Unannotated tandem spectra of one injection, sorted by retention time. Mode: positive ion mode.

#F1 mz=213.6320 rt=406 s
- 211.129 <69>
- 211.100 <17>
- 206.004 <20>
- 202.206 <23>
- 202.123 <55>
- 194.937 <19>
- 193.218 <26>
- 193.115 <42>
- 187.996 <22>
- 178.996 <26>
- 170.156 <25>
- 168.980 <18>
- 167.890 <5>
- 167.023 <57>
- 163.134 <18>
- 150.013 <19>
- 149.010 <100>
- 147.095 <22>
- 135.120 <15>
- 131.005 <61>
- 98.975 <38>
- 98.959 <20>
- 97.068 <29>
- 95.086 <14>
- 91.054 <17>

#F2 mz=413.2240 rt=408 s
- 413.226 <100>
- 411.105 <22>
- 387.246 <13>
- 385.254 <18>
- 379.247 <30>
- 373.258 <21>
- 373.222 <18>
- 371.205 <37>
- 368.881 <25>
- 366.865 <37>
- 365.171 <30>
- 351.259 <20>
- 332.828 <14>
- 324.322 <25>
- 319.109 <26>
- 315.225 <26>
- 311.217 <23>
- 310.830 <22>
- 303.701 <28>
- 293.182 <44>
- 292.123 <14>
- 274.916 <19>
- 251.911 <30>
- 233.075 <38>
- 198.954 <21>
- 189.048 <17>
- 125.094 <26>
- 109.100 <23>

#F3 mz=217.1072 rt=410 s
- 217.106 <100>
- 200.944 <6>
- 200.926 <6>
- 197.122 <4>
- 195.067 <1>
- 184.961 <8>
- 167.021 <18>
- 161.127 <8>
- 158.117 <8>
- 149.016 <15>
- 100.994 <7>
- 95.087 <4>

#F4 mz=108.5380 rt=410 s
- 106.855 <49>
- 98.014 <92>
- 88.025 <100>

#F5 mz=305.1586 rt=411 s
- 305.159 <100>
- 303.208 <9>
- 288.947 <7>
- 274.222 <1>
- 267.157 <2>
- 260.137 <5>
- 259.122 <5>
- 247.126 <6>
- 241.286 <2>
- 171.007 <4>

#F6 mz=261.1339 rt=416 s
- 261.130 <100>
- 235.930 <7>
- 220.945 <3>
- 173.091 <3>

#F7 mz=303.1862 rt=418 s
- 303.185 <100>
- 301.215 <2>
- 291.991 <2>
- 286.718 <1>
- 286.176 <3>
- 285.358 <2>
- 285.174 <25>
- 284.090 <1>
- 281.835 <2>
- 280.185 <2>
- 279.911 <2>
- 268.173 <2>
- 267.963 <2>
- 267.162 <7>
- 212.915 <1>
- 123.120 <2>

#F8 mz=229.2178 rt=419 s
- 224.080 <41>
- 191.177 <38>
- 181.160 <39>
- 135.115 <49>
- 117.093 <47>
- 107.074 <52>
- 104.079 <42>
- 103.076 <69>
- 97.100 <50>
- 89.058 <100>
- 88.051 <47>
- 83.085 <63>

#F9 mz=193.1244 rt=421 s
- 182.200 <9>
- 176.973 <84>
- 174.969 <97>
- 170.963 <48>
- 148.975 <100>

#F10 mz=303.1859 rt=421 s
- 293.096 <92>
- 284.905 <88>
- 284.242 <64>
- 269.193 <73>
- 217.746 <31>
- 212.796 <60>
- 199.130 <89>
- 131.005 <100>

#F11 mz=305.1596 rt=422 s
- 305.161 <100>
- 303.175 <5>
- 289.935 <3>
- 281.142 <4>
- 280.934 <6>
- 279.076 <6>
- 272.318 <2>
- 270.841 <2>
- 250.983 <6>
- 221.823 <5>
- 219.093 <10>
- 158.965 <6>

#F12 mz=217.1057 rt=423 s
- 217.105 <100>
- 215.134 <4>
- 209.069 <4>
- 206.127 <19>
- 197.123 <10>
- 178.108 <1>
- 174.968 <4>
- 167.024 <4>
- 123.121 <5>
- 95.091 <5>
- 91.056 <5>

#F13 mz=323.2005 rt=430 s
- 323.197 <100>
- 321.120 <18>
- 311.182 <6>
- 307.140 <8>
- 294.895 <6>
- 289.931 <13>
- 283.904 <8>
- 281.275 <6>
- 280.806 <5>
- 278.098 <22>
- 277.098 <14>
- 263.120 <9>
- 263.084 <7>
- 245.108 <7>
- 233.066 <13>
- 226.130 <6>
- 208.060 <6>
- 207.053 <7>
- 205.088 <15>
- 199.049 <7>
- 196.082 <16>
- 189.042 <5>
- 183.078 <8>
- 174.071 <8>
- 121.097 <5>
- 109.098 <7>
- 99.045 <7>
- 93.071 <8>

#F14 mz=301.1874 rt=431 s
- 301.184 <100>
- 299.321 <20>
- 299.199 <34>
- 297.138 <11>
- 285.276 <9>
- 283.287 <11>
- 277.093 <61>
- 251.121 <23>
- 251.074 <21>
- 248.076 <6>
- 233.076 <22>
- 222.127 <20>
- 221.068 <4>
- 219.207 <15>
- 207.052 <35>
- 192.124 <16>
- 189.057 <23>
- 183.081 <61>
- 181.034 <9>
- 177.081 <30>
- 176.062 <7>
- 174.077 <30>
- 171.033 <18>
- 157.156 <19>
- 156.179 <14>
- 155.146 <11>
- 111.078 <15>
- 100.046 <18>

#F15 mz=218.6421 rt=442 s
- 217.107 <100>
- 217.077 <16>
- 216.135 <28>
- 207.134 <15>
- 202.918 <13>
- 202.119 <16>
- 200.902 <14>
- 198.127 <44>
- 196.185 <8>
- 185.034 <14>
- 167.020 <99>
- 165.165 <20>
- 153.131 <12>
- 149.011 <17>
- 139.120 <15>
- 131.007 <11>
- 123.130 <5>
- 111.114 <5>
- 93.075 <19>

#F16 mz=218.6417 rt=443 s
- 217.106 <100>
- 209.086 <16>
- 207.131 <51>
- 200.925 <21>
- 178.168 <19>
- 155.022 <8>
- 149.010 <19>
- 131.003 <18>
- 95.084 <23>

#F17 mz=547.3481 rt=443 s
- 547.342 <100>
- 545.596 <7>
- 545.405 <23>
- 545.332 <12>
- 544.863 <9>
- 544.653 <6>
- 544.383 <16>
- 544.337 <8>
- 540.525 <10>
- 531.268 <6>
- 510.793 <7>
- 478.795 <5>
- 469.836 <6>
- 387.216 <8>
- 372.103 <7>
- 370.265 <12>
- 325.265 <7>
- 307.250 <11>
- 295.263 <21>
- 284.282 <8>
- 284.245 <6>
- 283.267 <19>
- 259.081 <6>
- 254.081 <8>
- 251.083 <10>
- 239.245 <14>
- 166.059 <13>
- 119.113 <7>

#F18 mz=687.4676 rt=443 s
- 687.463 <100>
- 685.826 <1>
- 685.395 <1>
- 685.341 <1>
- 671.403 <1>
- 667.487 <1>
- 616.342 <1>
- 560.417 <1>
- 553.270 <1>
- 500.332 <1>
- 489.809 <1>
- 489.293 <1>
- 485.188 <2>
- 482.310 <1>
- 479.243 <1>
- 474.381 <2>
- 347.242 <1>
- 343.866 <2>
- 311.288 <3>
- 309.283 <3>
- 297.281 <1>
- 273.103 <1>
- 257.131 <2>
- 255.240 <1>
- 239.155 <1>
- 213.084 <1>
- 175.091 <2>
- 101.071 <1>

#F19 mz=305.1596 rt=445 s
- 305.157 <100>
- 303.115 <5>
- 286.222 <7>
- 268.127 <4>
- 232.217 <6>

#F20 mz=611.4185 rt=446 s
- 611.417 <100>
- 608.427 <4>
- 590.867 <4>
- 497.313 <3>
- 453.263 <2>
- 452.336 <3>
- 447.158 <3>
- 442.489 <4>
- 441.363 <3>
- 437.224 <3>
- 432.308 <3>
- 430.831 <3>
- 407.216 <3>
- 404.791 <4>
- 398.832 <4>
- 390.856 <3>
- 364.834 <2>
- 358.223 <3>
- 320.220 <4>
- 311.306 <4>
- 309.280 <8>
- 283.264 <5>
- 271.194 <3>
- 254.929 <5>
- 236.115 <2>
- 234.176 <3>
- 201.144 <3>
- 133.097 <3>

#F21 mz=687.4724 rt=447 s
- 687.466 <100>
- 685.553 <3>
- 685.514 <5>
- 685.380 <5>
- 677.926 <7>
- 672.727 <3>
- 640.023 <4>
- 638.978 <4>
- 631.735 <6>
- 630.896 <2>
- 624.740 <3>
- 545.349 <4>
- 505.921 <6>
- 486.867 <4>
- 480.810 <5>
- 454.270 <7>
- 420.229 <5>
- 415.221 <3>
- 395.256 <5>
- 388.881 <2>
- 365.840 <5>
- 311.328 <5>
- 311.298 <10>
- 309.184 <4>
- 297.284 <5>
- 280.155 <3>
- 177.108 <5>
- 89.062 <6>

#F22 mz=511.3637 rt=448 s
- 511.360 <100>
- 509.007 <6>
- 507.503 <4>
- 500.330 <4>
- 491.371 <3>
- 485.315 <5>
- 481.368 <4>
- 476.913 <3>
- 466.806 <3>
- 458.789 <4>
- 455.822 <3>
- 454.988 <5>
- 453.963 <4>
- 408.386 <4>
- 352.357 <5>
- 341.214 <6>
- 339.253 <3>
- 331.270 <4>
- 325.839 <5>
- 320.917 <3>
- 311.280 <3>
- 299.926 <5>
- 285.144 <5>
- 269.205 <3>
- 257.255 <4>
- 225.048 <3>
- 207.056 <3>
- 89.110 <6>

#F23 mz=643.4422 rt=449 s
- 643.437 <100>
- 641.411 <7>
- 641.243 <11>
- 640.536 <6>
- 640.510 <9>
- 611.744 <6>
- 596.780 <7>
- 591.867 <7>
- 587.353 <7>
- 575.021 <13>
- 478.856 <7>
- 442.286 <9>
- 409.199 <9>
- 396.181 <6>
- 362.858 <9>
- 338.870 <9>
- 327.206 <10>
- 325.264 <9>
- 322.891 <7>
- 313.215 <6>
- 311.301 <8>
- 309.181 <10>
- 299.226 <6>
- 298.289 <7>
- 297.280 <17>
- 242.165 <7>
- 240.112 <7>
- 239.146 <6>

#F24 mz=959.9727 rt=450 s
- 959.964 <100>
- 958.092 <15>
- 957.633 <27>
- 944.656 <12>
- 941.705 <11>
- 934.142 <14>
- 930.693 <7>
- 877.604 <17>
- 875.382 <11>
- 859.131 <10>
- 803.353 <11>
- 786.602 <15>
- 764.850 <14>
- 734.691 <14>
- 710.266 <10>
- 710.187 <21>
- 665.368 <11>
- 632.636 <6>
- 546.370 <10>
- 475.187 <19>
- 415.232 <16>
- 363.219 <14>
- 311.299 <18>
- 309.285 <17>
- 275.122 <13>
- 249.249 <16>
- 162.085 <21>
- 101.057 <25>

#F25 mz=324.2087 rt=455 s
- 321.112 <28>
- 310.876 <43>
- 295.206 <33>
- 295.110 <45>
- 294.831 <35>
- 283.260 <97>
- 278.902 <32>
- 277.093 <37>
- 263.036 <20>
- 251.083 <26>
- 207.056 <34>
- 205.093 <100>
- 174.072 <47>
- 163.138 <14>

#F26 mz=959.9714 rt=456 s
- 959.974 <100>
- 958.096 <25>
- 957.614 <26>
- 957.580 <20>
- 957.334 <18>
- 957.095 <31>
- 956.642 <17>
- 944.459 <26>
- 920.890 <29>
- 907.617 <20>
- 887.404 <18>
- 846.278 <16>
- 803.480 <20>
- 794.101 <12>
- 774.291 <18>
- 729.214 <14>
- 701.002 <14>
- 685.786 <22>
- 680.492 <13>
- 679.544 <13>
- 640.752 <16>
- 606.366 <18>
- 587.364 <17>
- 560.761 <20>
- 360.272 <21>
- 307.185 <14>
- 257.077 <17>
- 188.072 <24>

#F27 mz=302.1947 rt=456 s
- 302.193 <100>
- 284.247 <24>
- 283.262 <14>
- 277.093 <17>
- 255.152 <23>
- 253.888 <32>
- 251.078 <37>
- 239.232 <18>
- 233.074 <42>
- 215.894 <52>
- 207.068 <23>
- 205.035 <19>
- 183.076 <99>

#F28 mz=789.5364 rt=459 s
- 789.532 <100>
- 788.000 <2>
- 787.569 <1>
- 786.571 <1>
- 784.727 <1>
- 745.219 <2>
- 682.292 <1>
- 675.443 <1>
- 596.422 <2>
- 595.391 <1>
- 574.659 <2>
- 561.719 <1>
- 509.222 <1>
- 507.277 <1>
- 504.774 <2>
- 476.175 <1>
- 472.257 <2>
- 467.113 <1>
- 465.287 <2>
- 438.263 <2>
- 394.248 <1>
- 378.787 <1>
- 368.872 <2>
- 363.020 <1>
- 215.086 <2>
- 189.042 <2>
- 174.123 <1>
- 101.094 <2>

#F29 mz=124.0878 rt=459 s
- 124.086 <100>
- 83.062 <12>

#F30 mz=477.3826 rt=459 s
- 474.345 <9>
- 461.778 <13>
- 460.773 <10>
- 449.286 <4>
- 443.316 <17>
- 442.760 <12>
- 436.276 <22>
- 429.346 <13>
- 394.901 <3>
- 313.887 <32>
- 283.765 <5>
- 283.328 <15>
- 283.263 <100>
- 282.964 <15>
- 276.899 <16>
- 223.923 <12>
- 219.146 <21>
- 194.159 <19>
- 130.998 <11>

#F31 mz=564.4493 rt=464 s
- 564.443 <21>
- 562.372 <3>
- 562.140 <3>
- 561.951 <3>
- 561.871 <3>
- 561.828 <5>
- 561.373 <5>
- 550.175 <3>
- 548.432 <4>
- 547.418 <23>
- 518.799 <3>
- 486.378 <3>
- 482.380 <3>
- 459.109 <4>
- 400.754 <3>
- 394.131 <3>
- 311.281 <6>
- 310.282 <20>
- 309.323 <6>
- 309.280 <100>
- 284.182 <3>
- 283.269 <3>
- 280.894 <3>
- 266.257 <5>
- 236.127 <3>
- 227.049 <6>
- 133.082 <4>
- 111.117 <3>

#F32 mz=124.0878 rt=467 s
- 124.088 <100>
- 107.059 <7>

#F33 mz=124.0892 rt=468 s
- 124.087 <100>
- 124.048 <8>
- 123.096 <13>

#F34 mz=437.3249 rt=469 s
- 437.320 <100>
- 435.313 <33>
- 398.835 <9>
- 396.346 <12>
- 394.829 <5>
- 356.877 <10>
- 287.189 <11>
- 278.909 <19>
- 260.892 <12>
- 206.198 <13>
- 171.114 <10>
- 169.090 <17>
- 124.079 <19>

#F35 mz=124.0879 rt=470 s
- 124.087 <100>
- 116.972 <7>

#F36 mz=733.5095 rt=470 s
- 733.505 <100>
- 731.495 <5>
- 731.111 <5>
- 730.534 <6>
- 727.513 <3>
- 716.712 <7>
- 684.720 <4>
- 679.712 <2>
- 679.435 <2>
- 676.658 <4>
- 650.699 <5>
- 625.089 <6>
- 623.728 <7>
- 522.717 <5>
- 479.226 <3>
- 469.827 <4>
- 449.221 <3>
- 423.322 <4>
- 388.245 <7>
- 350.691 <7>
- 317.186 <6>
- 309.291 <3>
- 307.113 <5>
- 273.192 <2>
- 250.132 <4>
- 152.077 <3>
- 128.042 <4>
- 112.991 <6>

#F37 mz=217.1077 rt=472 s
- 181.131 <100>

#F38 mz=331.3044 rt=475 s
- 331.302 <100>
- 314.298 <23>
- 313.289 <56>
- 311.309 <37>
- 231.162 <28>
- 198.076 <19>

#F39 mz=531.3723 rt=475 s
- 531.365 <100>
- 529.480 <13>
- 529.403 <77>
- 511.675 <4>
- 511.348 <14>
- 507.502 <20>
- 503.924 <12>
- 494.404 <15>
- 468.364 <14>
- 426.854 <17>
- 398.797 <18>
- 386.819 <8>
- 359.259 <45>
- 337.287 <24>
- 311.303 <23>
- 252.165 <16>
- 217.215 <7>

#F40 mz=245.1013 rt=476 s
- 245.098 <100>
- 230.124 <13>
- 225.088 <12>
- 222.154 <3>
- 212.141 <11>
- 156.891 <9>
- 155.158 <4>
- 149.065 <8>
- 124.085 <13>

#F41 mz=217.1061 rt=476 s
- 136.074 <100>
- 104.947 <84>

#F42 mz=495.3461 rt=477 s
- 495.339 <100>
- 493.439 <5>
- 493.347 <34>
- 493.201 <9>
- 492.849 <20>
- 476.393 <19>
- 472.303 <4>
- 462.543 <10>
- 461.781 <13>
- 460.191 <10>
- 458.820 <11>
- 428.839 <6>
- 427.300 <13>
- 420.805 <7>
- 414.803 <11>
- 405.173 <15>
- 401.845 <12>
- 400.845 <17>
- 383.843 <23>
- 382.275 <11>
- 378.877 <15>
- 340.874 <20>
- 338.870 <14>
- 327.248 <10>
- 312.281 <16>
- 273.194 <15>
- 173.155 <18>
- 156.896 <5>

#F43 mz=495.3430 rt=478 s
- 495.340 <100>
- 493.348 <7>
- 492.376 <6>
- 485.355 <6>
- 478.798 <6>
- 460.790 <7>
- 391.785 <4>
- 390.332 <11>
- 384.817 <3>
- 364.831 <9>
- 362.844 <5>
- 361.823 <5>
- 360.850 <3>
- 357.811 <3>
- 356.879 <10>
- 355.324 <7>
- 350.889 <3>
- 347.182 <8>
- 301.169 <5>
- 285.240 <5>
- 276.933 <7>
- 153.069 <9>
- 109.066 <5>

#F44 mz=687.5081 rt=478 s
- 687.504 <100>
- 685.454 <41>
- 685.129 <6>
- 684.955 <3>
- 684.109 <5>
- 667.551 <4>
- 644.448 <4>
- 626.757 <5>
- 616.931 <2>
- 613.173 <4>
- 602.707 <6>
- 582.356 <7>
- 576.482 <6>
- 568.343 <5>
- 547.844 <10>
- 546.738 <8>
- 521.731 <10>
- 517.353 <6>
- 434.817 <10>
- 357.024 <11>
- 343.228 <3>
- 284.808 <6>
- 201.104 <5>

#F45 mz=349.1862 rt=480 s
- 349.185 <100>
- 347.199 <5>
- 334.176 <5>
- 331.304 <28>
- 318.173 <14>
- 314.281 <9>
- 294.838 <10>
- 292.131 <11>
- 290.863 <7>

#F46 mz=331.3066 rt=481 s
- 329.250 <100>
- 329.189 <74>
- 317.893 <64>
- 313.709 <36>
- 313.285 <49>
- 311.868 <51>
- 304.094 <78>
- 284.816 <63>
- 239.222 <63>
- 190.081 <70>
- 131.089 <12>
- 116.055 <48>
- 97.068 <83>

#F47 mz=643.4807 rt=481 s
- 643.478 <100>
- 641.469 <13>
- 640.426 <8>
- 625.745 <5>
- 607.015 <3>
- 606.905 <5>
- 580.730 <6>
- 576.741 <4>
- 558.769 <4>
- 549.647 <6>
- 544.726 <2>
- 526.818 <4>
- 517.896 <3>
- 507.289 <4>
- 438.773 <6>
- 436.744 <4>
- 423.316 <4>
- 413.773 <3>
- 362.309 <6>
- 314.852 <1>
- 213.170 <8>
- 177.108 <10>
- 169.113 <3>
- 97.065 <8>

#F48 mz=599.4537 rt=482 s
- 599.452 <100>
- 597.552 <4>
- 597.425 <24>
- 595.523 <8>
- 594.367 <3>
- 592.626 <2>
- 584.686 <6>
- 580.680 <3>
- 567.866 <1>
- 556.985 <6>
- 535.742 <5>
- 520.956 <7>
- 450.812 <5>
- 446.808 <4>
- 433.329 <6>
- 375.208 <5>
- 321.283 <8>
- 285.042 <4>
- 203.140 <5>
- 89.059 <6>

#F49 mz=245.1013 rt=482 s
- 245.103 <100>
- 227.094 <11>
- 212.141 <13>
- 174.899 <4>
- 146.095 <11>
- 107.969 <17>

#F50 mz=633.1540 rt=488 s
- 633.149 <100>
- 631.477 <6>
- 631.418 <14>
- 629.749 <3>
- 629.386 <2>
- 617.341 <2>
- 595.170 <4>
- 554.792 <3>
- 550.869 <3>
- 493.347 <4>
- 465.737 <3>
- 438.329 <3>
- 409.065 <5>
- 384.776 <2>
- 357.076 <4>
- 340.983 <3>
- 337.089 <4>
- 311.307 <2>
- 310.287 <4>
- 257.243 <4>
- 221.136 <6>

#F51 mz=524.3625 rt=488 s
- 524.363 <100>
- 522.678 <1>
- 510.002 <5>
- 507.768 <4>
- 488.336 <4>
- 478.808 <2>
- 433.939 <5>
- 358.326 <7>
- 352.757 <3>
- 320.855 <6>
- 311.210 <5>
- 295.238 <5>
- 243.075 <6>
- 231.194 <5>
- 151.113 <6>
- 133.084 <5>
- 115.104 <5>
- 81.032 <5>

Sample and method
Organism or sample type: Homo sapiens
Instrument: maXis
Run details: clinical group: healthy; material: facial skin swab; method: C18 reverse phase, ESI positive, maXis; extract: ethanol-water 1:1
Dataset: Shiseido skin samples
Keywords: skin, beauty products
